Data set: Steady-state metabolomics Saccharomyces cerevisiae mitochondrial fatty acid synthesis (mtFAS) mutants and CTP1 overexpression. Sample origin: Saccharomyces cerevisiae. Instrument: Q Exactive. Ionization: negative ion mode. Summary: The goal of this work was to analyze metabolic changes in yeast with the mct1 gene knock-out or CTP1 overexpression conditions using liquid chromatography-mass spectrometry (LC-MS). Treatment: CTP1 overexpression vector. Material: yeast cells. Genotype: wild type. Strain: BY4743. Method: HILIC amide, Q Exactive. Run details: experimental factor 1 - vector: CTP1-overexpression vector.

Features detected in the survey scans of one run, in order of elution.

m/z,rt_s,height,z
399.099,491,7.2e6,1
202.114,491,5.9e6,-
233.078,491,4.9e6,-
111.020,491,4.1e6,-
435.198,491,5.4e6,-
365.135,491,4.2e6,1
480.189,491,3.9e6,-
106.041,491,1.0e7,-
109.041,491,3.4e6,-
143.035,492,1.2e7,-
85.030,492,1.0e7,-
110.098,492,4.1e6,-
95.014,492,3.8e6,-
131.095,492,3.5e6,-
119.051,493,7.1e6,-
82.030,493,6.2e6,-
93.035,493,4.0e6,-
74.025,493,3.2e6,-
135.030,493,7.9e6,-
217.003,494,3.3e6,-
82.030,494,1.5e7,-
115.077,494,8.2e6,-
119.051,494,4.8e6,-
93.035,494,4.1e6,-
163.040,494,4.0e6,-
74.025,494,3.9e6,-
112.041,494,3.3e6,-
108.046,494,3.2e6,-
87.009,495,1.9e7,-
95.014,495,8.6e6,-
193.035,495,7.5e6,-
129.020,495,6.6e6,-
99.009,495,6.4e6,-
106.041,495,5.3e6,-
72.993,495,5.1e6,-
117.020,495,4.4e6,-
98.025,495,4.1e6,-
103.004,495,3.9e6,-
115.004,495,3.5e6,-
128.036,495,1.8e7,-
638.199,495,1.3e7,1
603.244,495,7.8e6,1
480.189,495,7.2e6,1
278.981,495,6.5e6,-
125.025,495,5.4e6,-
656.156,495,4.9e6,1
642.206,495,4.8e6,1
641.207,495,4.6e6,-
232.119,495,2.5e7,1
175.061,495,2.4e7,-
85.030,495,2.3e7,-
262.075,495,2.2e7,1
158.082,495,1.7e7,1
226.108,495,1.6e7,1
278.124,495,1.6e7,1
274.129,495,1.6e7,1
217.030,495,1.6e7,-
131.035,495,1.0e7,-
342.119,495,9.0e6,1
190.054,495,8.8e6,-
73.029,495,8.7e6,-
326.124,495,8.5e6,1
236.093,495,8.1e6,1
212.093,495,7.8e6,1
399.099,495,6.7e6,1
435.198,495,6.5e6,1
250.075,495,6.5e6,1
222.077,495,6.3e6,-
175.072,495,6.0e6,-
132.030,495,5.1e6,-
117.929,495,5.1e6,-
131.085,495,4.3e6,-
274.104,495,4.2e6,-
298.129,495,3.7e6,-
275.088,495,3.6e6,-
188.093,495,3.6e6,-
284.161,495,3.5e6,-
232.065,496,9.7e6,-
260.077,496,8.4e6,-
244.065,496,7.4e6,1
181.072,497,1.3e7,-
193.035,497,1.5e7,-
129.020,497,1.0e7,-
72.993,497,8.8e6,-
177.041,497,6.9e6,-
135.030,497,6.5e6,-
195.051,497,6.3e6,-
103.004,497,5.8e6,-
175.025,497,5.6e6,-
115.004,497,4.8e6,-
159.030,497,4.8e6,-
145.014,497,4.3e6,-
87.009,498,2.5e7,-
73.029,498,1.6e7,-
82.030,498,1.4e7,-
83.014,498,1.3e7,-
115.077,498,1.1e7,-
110.098,498,1.0e7,-
152.108,498,7.6e6,-
143.046,498,6.7e6,-
147.045,498,6.4e6,-
131.046,498,6.0e6,-
97.030,498,5.9e6,-
100.041,498,4.9e6,-
112.041,498,4.7e6,-
108.046,498,4.4e6,-
152.072,498,3.6e6,-
96.082,498,3.5e6,-
95.014,498,1.9e7,1
125.025,498,8.2e6,-
117.929,498,5.1e6,-
115.040,498,4.2e6,-
111.020,498,3.6e6,-
253.130,498,2.2e7,-
128.036,498,2.1e7,-
293.143,498,1.9e7,1
131.035,498,1.6e7,-
250.075,498,7.6e6,-
158.082,498,7.4e6,-
393.188,498,6.4e6,-
245.122,498,4.9e6,-
278.124,498,4.9e6,-
131.095,498,4.8e6,-
144.030,498,4.4e6,-
292.086,498,4.3e6,-
267.146,498,3.7e6,-
235.072,498,3.5e6,-
196.062,498,3.4e6,-
365.135,499,3.3e6,-
106.041,499,7.3e6,-
193.035,499,2.0e7,-
181.072,499,1.3e7,1
195.051,499,1.3e7,-
129.020,499,1.1e7,-
177.041,499,9.2e6,-
72.993,499,7.8e6,-
99.009,499,7.6e6,-
114.028,499,6.4e6,-
159.030,499,6.4e6,-
175.025,499,6.3e6,-
149.046,499,6.2e6,1
424.031,499,6.1e6,1
115.004,499,5.4e6,-
103.004,499,5.1e6,-
191.020,499,4.8e6,-
98.025,499,4.1e6,-
163.025,499,4.1e6,-
145.014,499,4.0e6,-
141.020,499,3.8e6,-
105.020,499,3.2e6,-
114.056,499,2.4e7,-
232.119,499,1.9e7,-
203.112,499,1.9e7,1
211.001,499,1.1e7,-
236.093,499,9.8e6,-
366.109,499,9.4e6,-
203.083,499,8.5e6,-
326.124,499,8.4e6,-
289.104,499,7.4e6,-
283.105,499,7.2e6,-
381.130,499,6.0e6,1
342.119,499,5.0e6,-
320.098,499,4.8e6,-
294.119,499,4.6e6,-
289.140,499,4.5e6,-
207.089,499,3.9e6,-
96.960,499,3.9e6,-
230.114,499,3.8e6,-
322.114,499,3.6e6,-
163.099,499,3.5e6,-
106.041,501,9.5e6,-
129.020,502,2.4e7,1
99.009,502,1.9e7,-
72.993,502,1.9e7,-
175.025,502,1.5e7,-
103.004,502,1.5e7,-
105.020,502,1.2e7,-
117.020,502,1.2e7,-
159.030,502,1.2e7,-
115.004,502,1.1e7,-
165.041,502,1.1e7,-
163.025,502,1.1e7,-
191.020,502,1.0e7,-
145.014,502,1.0e7,-
135.030,502,9.4e6,-
83.014,502,9.0e6,-
141.020,502,8.9e6,-
127.004,502,8.6e6,-
98.025,502,7.5e6,-
111.009,502,7.2e6,-
147.030,502,7.0e6,-
133.014,502,6.1e6,-
161.009,502,5.1e6,-
173.009,502,4.8e6,-
126.020,502,4.8e6,-
157.014,502,4.6e6,-
223.046,502,4.3e6,-
142.999,502,4.1e6,-
110.025,502,3.8e6,-
237.062,502,3.6e6,-
